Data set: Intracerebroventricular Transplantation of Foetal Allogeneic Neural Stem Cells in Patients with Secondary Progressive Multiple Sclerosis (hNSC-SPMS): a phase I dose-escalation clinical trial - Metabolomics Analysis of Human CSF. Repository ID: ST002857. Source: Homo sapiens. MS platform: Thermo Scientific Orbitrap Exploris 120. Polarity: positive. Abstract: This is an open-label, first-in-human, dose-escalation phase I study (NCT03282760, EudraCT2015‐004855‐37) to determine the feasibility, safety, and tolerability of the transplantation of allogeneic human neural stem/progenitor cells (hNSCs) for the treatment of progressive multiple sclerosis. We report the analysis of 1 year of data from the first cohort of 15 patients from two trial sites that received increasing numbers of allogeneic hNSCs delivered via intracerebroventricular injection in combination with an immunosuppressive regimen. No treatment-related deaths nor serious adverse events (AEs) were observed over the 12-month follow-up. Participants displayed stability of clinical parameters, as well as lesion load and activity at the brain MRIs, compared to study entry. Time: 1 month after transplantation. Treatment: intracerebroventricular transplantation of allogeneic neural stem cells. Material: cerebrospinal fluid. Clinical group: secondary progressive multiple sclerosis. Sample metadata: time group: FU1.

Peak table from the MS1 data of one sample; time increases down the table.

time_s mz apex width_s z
99 120.0890 5.7e4 60 -
99 170.4880 4.7e4 4 -
99 143.9590 7.3e4 9 -
99 241.8839 5.4e4 34 -
99 113.0295 5.0e4 12 -
99 96.9610 4.8e4 7 -
99 176.9719 6.3e5 4 -
99 171.9930 5.2e5 4 -
99 130.9665 3.9e5 4 -
99 148.9770 3.5e5 6 -
99 200.9722 3.0e5 42 -
99 199.9879 3.0e5 10 -
99 303.8838 2.6e5 3 -
99 149.9560 2.3e5 1 -
99 292.3757 2.2e5 2 -
99 275.8889 1.5e5 1 -
99 266.8835 1.5e5 1 -
99 255.3756 1.3e5 3 -
99 101.5090 1.3e5 53 -
99 204.9668 1.0e5 6 -
99 291.3780 7.6e4 2 -
99 128.9509 7.6e4 5 -
99 252.8861 7.4e4 1 -
99 159.9620 7.2e4 4 -
99 78.9990 6.8e4 2 -
99 259.4019 6.6e4 1 -
99 184.9609 5.1e4 8 -
99 88.0044 5.0e4 6 -
99 177.9671 4.8e4 9 -
99 227.9828 4.7e4 8 -
100 90.5071 5.2e5 1 -
100 114.9717 2.1e5 4 -
100 151.9497 1.7e5 55 -
100 100.0141 1.7e5 40 -
100 156.9660 1.6e5 5 -
100 186.9809 1.5e5 39 -
100 276.8967 1.2e5 10 -
100 304.8915 1.1e5 4 -
100 101.0117 6.9e4 9 -
100 86.5057 5.0e4 31 -
100 119.5280 9.5e4 6 -
100 294.8629 5.2e4 11 -
101 103.0392 2.3e5 53 -
101 151.0754 5.0e4 58 -
101 215.0162 1.2e5 5 -
102 129.0548 7.8e4 12 -
102 156.0421 7.7e4 14 -
102 123.0554 6.5e4 16 -
103 127.0755 5.7e4 11 -
103 194.1176 1.1e5 2 -
103 130.9046 5.0e4 53 -
103 101.0599 6.1e4 16 -
104 119.0294 8.8e4 3 -
104 252.0727 1.9e5 1 -
104 362.2255 7.9e4 65 -
104 220.1179 1.4e5 2 -
105 299.2581 3.1e5 85 -
105 173.0806 6.4e4 2 -
105 271.2268 5.8e5 83 -
105 232.1544 1.9e5 1 -
105 166.0863 9.6e4 4 -
106 68.9935 4.2e5 10 -
106 219.1068 3.6e5 1 -
106 308.1528 9.8e4 1 -
106 239.2006 5.1e4 52 -
106 217.1045 1.7e5 1 -
106 173.1284 1.6e5 1 -
106 195.1227 1.2e5 2 -
106 344.2149 7.8e4 66 -
106 112.5191 5.2e4 4 -
106 153.1386 5.0e4 1 -
106 157.0835 2.8e5 2 -
106 155.1179 1.2e5 1 -
106 98.0161 9.3e4 2 -
106 298.0968 4.5e5 1 -
106 247.1289 2.3e5 1 -
106 136.1121 1.2e5 2 -
106 258.2177 9.6e4 1 -
106 155.0703 7.4e4 58 -
106 355.2844 5.1e4 65 -
106 169.0972 5.1e4 3 -
106 165.9829 5.0e4 4 -
106 225.2213 4.7e4 15 -
106 169.1223 4.6e4 30 -
107 239.1489 3.0e5 1 -
107 261.1309 3.0e5 1 -
107 272.2301 1.3e5 66 -
107 194.9750 1.2e5 21 -
107 147.9774 9.1e4 3 -
107 146.1175 7.8e4 2 -
107 174.1125 7.4e4 3 -
107 87.0918 6.1e4 11 -
107 365.1935 5.9e4 16 -
107 98.0603 5.0e4 21 -
107 111.5302 4.9e4 4 -
107 152.1070 2.4e5 1 -
107 159.0916 2.1e5 1 -
107 178.0838 1.6e5 1 -
107 146.0601 1.4e5 1 -
107 305.0220 1.2e5 1 -
107 173.0808 8.1e4 2 -
107 117.9597 7.8e4 6 -
107 224.1281 7.3e4 4 -
107 200.9957 6.8e4 8 -
107 181.9882 6.6e4 22 -
107 89.0108 6.5e4 2 -
107 201.1120 6.0e4 11 -
107 189.9798 5.6e4 5 -
107 125.5356 4.9e4 2 -
107 427.2207 4.9e4 4 -
107 215.1278 4.8e4 43 -
107 434.0444 7.4e5 1 -
107 156.1019 4.3e5 1 -
107 261.1445 3.1e5 1 -
107 506.9625 2.3e5 1 -
107 508.9607 2.0e5 1 -
107 124.0394 1.3e5 57 -
107 231.1203 1.0e5 1 -
107 112.0759 8.5e4 2 -
107 155.1067 8.4e4 32 -
107 280.9967 8.2e4 1 -
107 169.0859 7.9e4 21 -
107 178.9907 7.2e4 6 -
107 158.9861 7.1e4 7 -
107 100.0395 6.2e4 35 -
107 340.2847 5.9e4 4 -
107 141.9950 4.9e4 14 -
107 183.1127 4.8e4 2 -
107 195.1128 4.5e5 1 -
107 140.0683 3.7e5 4 -
107 305.1572 2.2e5 1 -
107 283.1752 1.5e5 1 -
107 182.0691 1.4e5 1 -
107 203.0539 1.2e5 1 -
107 114.9643 1.0e5 8 -
107 114.9672 8.8e4 48 -
107 115.0755 8.7e4 4 -
107 102.1280 7.0e4 9 -
107 155.9907 6.7e4 3 -
107 83.0605 6.4e4 3 -
107 234.1319 6.0e4 5 -
107 147.0309 5.6e4 8 -
107 634.1514 4.9e4 5 -
107 133.9747 4.6e4 5 -
108 169.1335 1.6e5 1 -
108 259.1540 7.9e4 49 -
108 227.1252 6.0e4 1 -
108 229.1367 5.3e4 1 -
108 561.1288 5.2e4 4 -
108 344.2279 2.6e5 1 -
108 158.1175 1.6e5 1 -
108 158.0964 1.4e5 2 -
108 172.0055 9.0e4 47 -
108 141.0911 6.2e4 27 -
108 183.1016 5.2e4 2 -
108 183.0992 3.1e5 1 -
108 150.1277 1.7e5 1 -
108 143.1068 1.0e5 1 -
108 139.9880 6.4e4 4 -
108 154.0863 4.8e4 7 -
109 388.2543 3.0e5 1 -
109 152.0706 8.2e4 2 -
109 225.1096 1.0e5 2 -
109 99.0125 5.2e5 56 -
109 160.0968 1.1e5 2 -
109 205.0971 7.8e5 1 -
110 277.9971 5.4e5 1 -
110 90.0071 2.6e5 8 -
110 892.5132 2.1e5 2 -
110 829.6961 5.8e5 1 -
110 829.9473 5.7e5 1 -
110 265.1183 4.8e5 1 -
110 737.3977 4.1e5 1 -
110 361.2222 3.8e5 83 -
110 829.8217 3.3e5 1 -
110 785.6880 3.0e5 2 -
110 99.0108 2.7e5 42 -
110 836.8580 2.5e5 1 -
110 256.2635 2.2e5 83 -
110 794.4721 4.6e5 1 -
110 84.0445 4.0e5 11 -
110 841.2812 3.8e5 1 -
110 215.1253 3.4e5 1 -
110 190.9793 3.2e5 45 -
110 934.3756 2.4e5 2 -
110 688.5478 2.3e5 1 -
110 841.2246 2.1e5 3 -
110 837.1722 2.1e5 2 -
110 756.5917 2.0e5 3 -
110 192.9762 2.0e5 44 -
110 330.1629 1.8e5 14 -
110 794.5217 1.5e5 3 -
110 757.3022 3.2e5 3 -
110 211.1303 3.2e5 1 -
110 756.4494 2.3e5 2 -
110 757.2049 1.7e5 2 -
110 273.0969 1.5e5 81 -
110 722.2004 1.3e5 2 -
111 107.0199 2.1e5 12 -
111 283.1879 1.2e5 2 -
111 183.1015 1.2e5 8 -
111 139.0755 4.3e5 2 -
111 688.5035 2.1e5 2 -
111 251.1253 1.3e5 1 -
111 363.2378 3.3e5 2 -
111 385.2198 3.1e5 1 -
111 269.2112 2.8e5 86 -
111 448.2907 2.2e5 6 -
111 213.1418 6.5e5 2 -
111 126.0551 9.0e4 8 -
111 153.9485 8.6e4 5 -
111 171.9930 7.1e4 3 -
112 199.9879 9.3e4 5 -
112 102.0341 3.6e5 11 -
112 115.9642 2.7e5 9 -
112 102.5094 2.3e5 9 -
112 485.1128 1.7e5 12 -
112 767.3151 1.6e5 4 -
112 119.5231 1.6e5 8 -
112 966.5525 1.3e5 2 -
112 119.0294 1.2e5 2 -
112 100.0141 1.0e5 4 -
112 116.5243 8.3e4 4 -
112 170.0964 2.1e5 18 -
112 257.1681 1.6e5 2 -
112 959.3285 1.4e5 2 -
112 966.3851 1.2e5 4 -
112 690.2817 1.1e5 3 -
112 117.5302 1.1e5 8 -
112 959.1621 9.2e4 1 -
112 259.1541 8.7e4 11 -
112 859.2260 7.1e4 3 -
113 94.0452 2.5e5 10 -
113 321.1308 2.4e5 1 -
113 859.4758 1.8e5 5 2
113 155.9914 1.6e5 14 -
113 766.8684 1.5e5 3 -
113 764.3136 1.4e5 4 -
113 169.1223 1.1e5 4 -
113 187.0965 9.2e4 4 -
113 158.0964 8.8e4 16 -
113 282.2792 8.2e4 14 -
113 149.1173 6.7e5 1 -
113 559.1316 3.1e5 15 -
113 155.9936 2.8e5 11 -
113 763.8674 1.4e5 4 -
113 234.1320 1.2e5 3 -
113 766.6447 1.1e5 1 -
113 200.9724 1.1e5 11 -
113 99.5142 7.8e4 4 -
113 185.0809 7.7e4 7 -
113 90.5070 3.9e5 14 -
113 111.9685 3.6e5 9 -
113 441.2462 3.0e5 1 -
113 764.0902 2.0e5 2 -
113 93.5039 1.8e5 5 -
113 834.8381 1.5e5 2 -
113 328.9155 1.4e5 7 -
113 859.3491 1.3e5 3 -
113 521.1358 9.5e4 11 -
113 769.4237 9.0e4 3 3
113 104.5072 8.4e4 6 -
113 287.8889 2.7e5 6 -
113 194.1151 2.7e5 1 -
113 862.7266 1.6e5 4 -
113 766.7566 1.6e5 3 3
113 966.4421 1.3e5 2 -
113 318.8867 1.3e5 6 -
113 103.5078 1.3e5 5 -
113 561.1288 9.8e4 6 -
113 101.5090 8.7e4 2 -
113 456.1682 8.0e4 5 -
113 668.1771 6.7e4 3 -
113 209.1156 6.5e4 3 -
114 112.5279 6.5e5 63 -
114 131.5336 3.5e5 12 -
114 156.9906 2.7e5 10 -
114 172.1332 1.6e5 2 -
114 169.0859 1.2e5 8 -
114 859.7257 1.1e5 5 -
114 88.0758 8.6e4 22 -
114 131.0350 7.5e4 4 -
114 217.1799 5.1e4 3 -
114 68.9935 5.8e5 11 -
114 110.5188 5.1e5 10 -
114 215.1254 4.4e5 1 -
114 112.9670 1.5e5 9 -
114 158.9861 1.4e5 7 -
114 560.1319 1.3e5 9 -
114 188.0005 1.0e5 7 -
114 136.0619 8.9e4 13 -
114 183.0215 8.1e4 8 -
114 129.9790 8.0e4 2 -
114 143.0340 7.7e4 9 -
114 265.1047 7.5e4 3 -
114 95.5019 7.4e4 4 -
114 273.1673 3.5e5 1 -
114 113.0169 2.5e5 11 -
114 195.9934 2.5e5 10 -
114 387.7447 1.6e5 1 -
114 862.8527 1.5e5 3 -
114 767.2026 1.4e5 4 -
114 112.5195 1.3e5 3 -
114 223.1692 1.1e5 2 -
114 178.9907 1.0e5 7 -
114 171.9848 8.9e4 6 -
114 153.9934 8.8e4 9 -
114 235.2057 7.6e4 11 -
114 91.0068 7.3e4 2 -
114 172.9774 7.3e4 4 -
114 139.0410 7.2e4 5 -
114 73.5318 7.2e4 3 -
114 212.0473 4.2e5 1 -
114 554.1762 3.2e5 7 1
114 114.9643 1.7e5 9 -
114 409.7579 1.5e5 1 -
114 267.1955 1.2e5 6 -
114 98.0162 1.1e5 5 -
114 199.1805 1.0e5 16 -
114 146.0812 8.7e4 4 -
114 537.1499 8.1e4 12 -
114 157.0132 6.7e4 7 -
114 139.0755 6.7e4 1 -
114 158.1539 5.7e4 2 -
115 110.5205 7.3e5 13 -
115 98.0138 5.0e5 49 -
115 426.2182 4.3e5 17 -
115 152.9949 3.6e5 12 -
115 137.1326 2.2e5 1 -
115 91.5047 1.8e5 11 -
115 175.0342 1.1e5 2 -
115 116.0151 9.7e4 3 -
115 441.1886 8.3e4 2 -
115 118.0500 8.2e4 12 -
115 227.1279 7.7e4 2 -
115 141.0911 7.7e4 5 -
115 285.2425 6.5e4 10 -
115 213.1121 6.5e4 1 -
115 486.1131 6.3e4 8 -
115 441.2462 3.3e5 2 1
115 89.0084 3.3e5 18 -
115 172.0055 1.7e5 10 -
115 114.9672 1.4e5 8 -
115 267.1204 7.5e4 2 -
115 135.1170 7.2e4 1 -
115 257.2111 6.3e4 2 -
115 140.0683 4.9e5 11 -
115 111.5220 4.4e5 9 -
115 171.1492 2.4e5 85 -
115 205.0972 2.1e5 1 -
115 115.0158 1.2e5 5 -
115 239.1615 1.1e5 2 -
115 389.1119 9.6e4 7 -
115 283.1888 7.9e4 4 -
115 213.1485 6.4e4 3 -
115 174.0292 6.3e4 7 -
116 519.1391 3.2e5 88 1
116 217.1210 3.1e5 1 -
116 171.0140 3.1e5 1 -
116 629.1957 2.4e5 2 -
116 585.2712 1.2e5 2 -
116 281.2475 1.1e5 8 -
116 213.0758 7.8e4 14 -
116 309.1676 6.1e4 1 -
116 656.2269 5.7e4 1 -
116 309.2059 5.3e4 2 -
116 153.0547 3.4e5 1 -
116 337.9995 2.5e5 1 -
116 267.1567 2.4e5 3 -
116 367.2092 2.0e5 2 -
116 127.1119 1.8e5 2 -
116 145.1223 9.6e4 3 -
116 224.9884 5.6e4 2 -
116 115.0759 5.2e4 4 -
116 101.5089 4.6e4 2 -
116 345.2272 3.2e5 1 -
116 225.0430 1.6e5 1 -
116 227.1642 9.9e4 2 -
116 89.0109 7.2e4 3 -
116 313.1623 6.2e4 2 -
116 213.9830 5.9e4 3 -
116 298.2459 5.6e4 3 -
116 119.5280 5.2e4 3 -
116 180.9898 6.4e5 1 -
116 223.9884 4.2e5 19 -
116 140.1071 3.7e5 1 -
116 139.9633 3.1e5 1 -
116 302.0200 3.1e5 1 -
116 183.9856 2.3e5 1 -
116 201.9910 2.3e5 1 -
116 138.9954 2.2e5 1 -
116 199.1693 2.2e5 2 -
116 181.9883 1.9e5 2 -
116 200.9958 1.9e5 1 -
116 109.5243 1.8e5 12 -
116 167.9985 1.4e5 6 -
116 200.0004 1.4e5 2 -
116 283.0305 1.4e5 2 -
116 783.1869 1.2e5 6 -
116 137.9875 1.1e5 7 -
